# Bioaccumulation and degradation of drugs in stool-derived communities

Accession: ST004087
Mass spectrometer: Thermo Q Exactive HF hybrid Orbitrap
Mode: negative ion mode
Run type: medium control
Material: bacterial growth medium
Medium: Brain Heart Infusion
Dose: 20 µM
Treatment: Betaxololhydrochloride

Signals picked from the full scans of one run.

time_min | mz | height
2.81 | 504.232 | 2.1e5
2.81 | 364.119 | 1.8e5
2.82 | 191.030 | 1.2e6
2.82 | 190.968 | 1.1e6
2.82 | 195.992 | 8.1e5
2.82 | 246.109 | 7.2e5
2.82 | 502.216 | 4.5e5
2.82 | 95.024 | 4.4e5
2.82 | 405.071 | 4.4e5
2.82 | 331.163 | 4.3e5
2.82 | 383.115 | 4.2e5
2.82 | 182.996 | 3.9e5
2.82 | 160.061 | 3.7e5
2.82 | 287.136 | 3.6e5
2.82 | 345.050 | 3.6e5
2.82 | 262.057 | 3.3e5
2.82 | 474.221 | 2.9e5
2.82 | 419.131 | 2.7e5
2.82 | 335.146 | 2.6e5
2.82 | 261.073 | 2.1e5
2.83 | 147.042 | 1.4e6
2.83 | 138.984 | 1.2e6
2.83 | 183.970 | 1.1e6
2.83 | 220.082 | 1.1e6
2.83 | 193.035 | 8.5e5
2.83 | 374.169 | 7.8e5
2.83 | 293.099 | 7.4e5
2.83 | 191.033 | 7.2e5
2.83 | 146.542 | 6.4e5
2.83 | 389.168 | 6.4e5
2.83 | 629.309 | 6.3e5
2.83 | 315.081 | 6.0e5
2.83 | 145.551 | 5.5e5
2.83 | 88.987 | 5.3e5
2.83 | 279.018 | 5.3e5
2.83 | 201.981 | 5.3e5
2.83 | 297.086 | 4.8e5
2.83 | 393.995 | 4.8e5
2.83 | 191.003 | 4.5e5
2.83 | 676.307 | 4.5e5
2.83 | 278.124 | 4.2e5
2.83 | 253.014 | 4.2e5
2.83 | 112.011 | 4.1e5
2.83 | 430.194 | 3.6e5
2.83 | 132.042 | 3.2e5
2.83 | 357.226 | 3.1e5
2.83 | 132.923 | 3.1e5
2.83 | 573.253 | 2.6e5
2.83 | 382.173 | 2.5e5
2.83 | 260.039 | 2.2e5
2.83 | 306.083 | 2.0e5
2.83 | 94.994 | 2.0e5
2.83 | 199.072 | 1.7e5
2.83 | 248.078 | 1.4e5
2.83 | 417.163 | 9.5e5
2.83 | 443.080 | 6.3e5
2.83 | 345.142 | 6.2e5
2.83 | 258.110 | 5.1e5
2.83 | 602.196 | 4.8e5
2.83 | 329.219 | 3.8e5
2.83 | 191.763 | 3.4e5
2.83 | 190.280 | 3.1e5
2.83 | 333.093 | 2.3e5
2.83 | 78.958 | 1.9e5
2.83 | 267.072 | 1.8e5
2.83 | 605.250 | 1.8e5
2.83 | 397.146 | 1.5e5
2.83 | 299.136 | 1.4e5
2.83 | 96.008 | 1.3e5
2.84 | 174.088 | 1.2e6
2.84 | 393.152 | 8.9e5
2.84 | 202.083 | 7.2e5
2.84 | 343.210 | 7.1e5
2.84 | 456.210 | 6.3e5
2.84 | 337.126 | 4.0e5
2.84 | 324.168 | 3.5e5
2.84 | 289.068 | 3.5e5
2.84 | 474.185 | 2.2e5
2.84 | 416.179 | 1.6e5
2.85 | 318.131 | 1.5e6
2.85 | 276.120 | 6.6e5
2.85 | 308.099 | 6.2e5
2.85 | 191.006 | 4.6e5
2.85 | 711.406 | 1.9e5
2.85 | 401.216 | 1.8e5
2.85 | 201.124 | 1.7e5
2.85 | 523.325 | 9.8e5
2.85 | 171.006 | 8.7e5
2.85 | 293.049 | 4.7e5
2.85 | 235.076 | 4.2e5
2.85 | 343.235 | 2.3e5
2.85 | 98.024 | 2.2e5
2.85 | 313.152 | 1.9e5
2.85 | 201.135 | 1.4e5
2.86 | 210.991 | 1.1e6
2.86 | 315.204 | 7.8e5
2.86 | 511.098 | 6.0e5
2.86 | 701.275 | 5.2e5
2.86 | 559.199 | 4.9e5
2.86 | 473.163 | 4.5e5
2.86 | 385.173 | 4.5e5
2.86 | 601.211 | 3.5e5
2.86 | 513.123 | 3.0e5
2.86 | 537.168 | 2.7e5
2.86 | 674.263 | 2.0e5
2.86 | 218.030 | 1.8e5
2.86 | 149.008 | 1.7e5
2.87 | 341.109 | 1.2e6
2.87 | 589.210 | 1.1e6
2.87 | 377.086 | 9.8e5
2.87 | 545.184 | 9.5e5
2.87 | 547.227 | 9.3e5
2.87 | 459.045 | 5.7e5
2.87 | 250.093 | 5.0e5
2.87 | 96.778 | 4.2e5
2.87 | 415.231 | 4.0e5
2.87 | 96.780 | 3.4e5
2.87 | 379.082 | 3.3e5
2.87 | 122.072 | 2.7e5
2.87 | 600.299 | 2.7e5
2.87 | 166.062 | 2.6e5
2.87 | 168.042 | 1.9e5
2.87 | 358.173 | 1.8e5
2.87 | 311.038 | 1.8e5
2.87 | 533.136 | 1.7e5
2.87 | 499.180 | 1.7e5
2.87 | 475.130 | 1.6e5
2.87 | 320.146 | 1.6e5
2.87 | 532.189 | 1.6e5
2.87 | 441.034 | 1.5e5
2.87 | 116.920 | 1.4e5
2.87 | 557.259 | 1.3e5
2.88 | 524.248 | 1.5e6
2.88 | 431.104 | 9.0e5
2.88 | 558.216 | 8.7e5
2.88 | 228.064 | 6.6e5
2.88 | 354.178 | 6.5e5
2.88 | 722.302 | 6.4e5
2.88 | 729.232 | 5.0e5
2.88 | 373.192 | 4.1e5
2.88 | 598.285 | 3.9e5
2.88 | 167.997 | 3.8e5
2.88 | 401.168 | 3.3e5
2.88 | 414.200 | 2.9e5
2.88 | 173.926 | 2.8e5
2.88 | 304.145 | 2.5e5
2.88 | 745.302 | 2.4e5
2.88 | 373.221 | 2.1e5
2.88 | 412.257 | 1.3e5
2.88 | 403.184 | 1.3e6
2.88 | 433.194 | 8.5e5
2.88 | 304.115 | 6.4e5
2.88 | 419.179 | 4.2e5
2.88 | 447.174 | 3.1e5
2.88 | 543.690 | 2.8e5
2.88 | 396.189 | 2.7e5
2.88 | 276.139 | 2.7e5
2.88 | 587.269 | 2.4e5
2.88 | 128.959 | 1.8e5
2.88 | 416.251 | 1.8e5
2.88 | 422.178 | 1.4e5
2.89 | 346.126 | 1.5e6
2.89 | 191.065 | 1.2e6
2.89 | 190.968 | 1.1e6
2.89 | 323.029 | 8.6e5
2.89 | 473.091 | 6.0e5
2.89 | 178.072 | 5.6e5
2.89 | 460.205 | 4.7e5
2.89 | 544.226 | 3.9e5
2.89 | 329.147 | 3.4e5
2.89 | 343.163 | 3.3e5
2.89 | 348.141 | 2.0e5
2.89 | 547.289 | 1.9e5
2.89 | 487.216 | 1.7e5
2.89 | 292.153 | 1.5e5
2.90 | 246.109 | 8.2e5
2.90 | 253.131 | 6.8e5
2.90 | 677.338 | 4.2e5
2.90 | 405.071 | 3.0e5
2.90 | 206.067 | 2.4e5
2.90 | 253.057 | 2.0e5
2.90 | 329.194 | 2.0e5
2.90 | 548.104 | 1.7e5
2.90 | 115.003 | 9.7e5
2.90 | 161.056 | 8.6e5
2.90 | 114.019 | 5.2e5
2.90 | 415.124 | 5.1e5
2.90 | 185.056 | 3.6e5
2.90 | 371.157 | 3.4e5
2.90 | 133.027 | 3.2e5
2.90 | 301.044 | 3.1e5
2.90 | 236.023 | 2.7e5
2.90 | 166.965 | 2.5e5
2.90 | 198.991 | 2.3e5
2.90 | 336.168 | 1.8e5
2.90 | 71.013 | 1.8e5
2.90 | 544.192 | 1.6e5
2.90 | 191.003 | 1.6e5
2.90 | 617.242 | 1.5e5
2.91 | 308.162 | 4.6e5
